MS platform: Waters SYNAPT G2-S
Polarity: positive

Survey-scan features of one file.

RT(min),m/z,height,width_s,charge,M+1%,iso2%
2.28,300.179,2.1e3,17,-,-,-
2.28,202.086,1.7e3,15,-,-,-
2.28,133.102,1.0e3,40,-,-,-
2.28,249.113,8.8e2,28,-,-,-
2.28,221.117,5.2e2,40,-,-,-
2.28,441.136,4.7e2,32,-,-,-
2.34,105.034,5.0e5,12,-,-,-
2.34,180.065,2.8e5,20,1,9,-
2.34,118.066,1.6e5,15,-,-,-
2.34,123.044,4.7e4,15,-,-,-
2.34,177.055,4.4e4,15,-,-,-
2.34,145.028,1.4e4,15,-,-,-
2.34,274.068,6.6e3,28,-,-,-
2.34,134.060,5.8e3,15,-,-,-
2.34,252.085,4.8e3,25,-,-,-
2.34,152.071,2.8e3,20,-,-,-
2.34,397.110,2.8e3,25,-,-,-
2.34,164.070,2.4e3,23,-,-,-
2.34,132.102,5.8e2,17,-,-,-
2.34,246.076,5.5e2,33,-,-,-
2.34,137.096,5.0e2,65,-,-,-
2.34,253.142,4.6e2,68,-,-,-
2.34,227.128,4.4e2,40,-,-,-
2.42,147.044,7.6e3,25,-,-,-
2.42,130.066,5.6e3,28,-,-,-
2.42,326.196,1.6e3,32,-,-,-
2.42,423.161,1.4e3,35,-,-,-
2.42,221.079,1.3e3,48,-,-,-
2.42,179.107,1.0e3,25,-,-,-
2.42,119.086,9.4e2,48,-,-,-
2.42,207.138,8.9e2,32,-,-,-
2.42,204.102,7.6e2,53,-,-,-
2.42,141.091,5.2e2,17,-,-,-
2.42,393.117,4.2e2,36,-,-,-
2.48,425.177,6.4e3,17,-,-,-
2.48,121.029,4.2e3,17,-,-,-
2.48,225.111,4.1e3,21,1,9,-
2.48,107.050,4.0e3,20,-,-,-
2.48,191.142,2.6e3,17,-,-,-
2.48,125.060,1.9e3,25,-,-,-
2.48,209.154,1.5e3,17,-,-,-
2.48,427.193,8.7e2,41,-,-,-
2.48,469.201,7.8e2,16,-,-,-
2.48,251.092,3.8e2,28,-,-,-
2.56,381.116,6.4e3,16,-,-,-
2.56,302.196,4.8e3,16,1,18,-
2.56,146.060,4.4e3,16,-,-,-
2.56,169.122,3.4e3,16,-,-,-
2.56,239.089,2.4e3,16,-,-,-
2.56,263.091,1.1e3,45,-,-,-
2.56,205.085,1.1e3,28,-,-,-
2.56,191.106,9.9e2,48,-,-,-
2.56,269.137,6.5e2,28,-,-,-
2.56,177.091,5.7e2,50,-,-,-
2.62,369.151,2.2e4,16,-,-,-
2.62,135.117,3.1e3,20,-,-,-
2.62,328.212,2.2e3,20,-,-,-
2.62,334.091,1.9e3,16,-,-,-
2.62,107.086,1.1e3,45,-,-,-
2.62,157.085,7.0e2,15,-,-,-
2.62,199.097,4.7e2,36,-,-,-
2.62,100.957,3.9e2,111,-,-,-
2.69,303.086,4.0e3,28,-,-,-
2.69,297.144,3.5e3,45,-,-,-
2.69,479.116,3.5e3,28,-,-,-
2.69,194.118,6.6e2,51,-,-,-
2.75,176.071,8.6e3,23,-,-,-
2.75,235.169,8.1e3,16,1,19,-
2.75,374.083,7.3e3,16,-,-,-
2.75,130.065,7.0e3,16,-,-,-
2.75,237.073,6.9e3,28,-,-,-
2.75,451.192,4.6e3,16,-,-,-
2.75,429.211,3.9e3,25,1,17,-
2.75,330.227,2.8e3,12,-,-,-
2.75,199.021,2.1e3,16,-,-,-
2.75,411.200,2.0e3,28,-,-,-
2.75,177.127,1.2e3,12,-,-,-
2.75,105.070,8.8e2,48,-,-,-
2.75,133.065,8.2e2,61,-,-,-
2.75,187.128,4.2e2,51,-,-,-
2.81,232.985,5.1e3,20,-,-,-
2.81,109.065,4.2e3,15,-,-,-
2.81,151.076,2.5e3,20,-,-,-
2.81,193.086,2.3e3,20,-,-,-
2.81,367.136,1.9e3,15,-,-,-
2.89,344.206,1.0e4,16,1,17,-
2.89,483.146,2.3e3,16,-,-,-
2.89,213.112,1.7e3,28,-,-,-
2.89,197.080,1.6e3,31,-,-,-
2.89,267.122,1.4e3,28,-,-,-
2.89,109.102,6.8e2,73,-,-,-
2.89,113.987,6.5e2,13,-,-,-
2.89,307.116,5.6e2,44,-,-,-
2.89,219.174,4.9e2,36,-,-,-
2.89,123.118,4.5e2,33,-,-,-
2.95,257.149,9.2e4,16,-,-,-
2.95,130.050,9.6e3,16,-,-,-
2.95,129.067,4.2e3,16,-,-,-
2.95,111.081,2.4e3,20,-,-,-
2.95,137.060,2.3e3,16,-,-,-
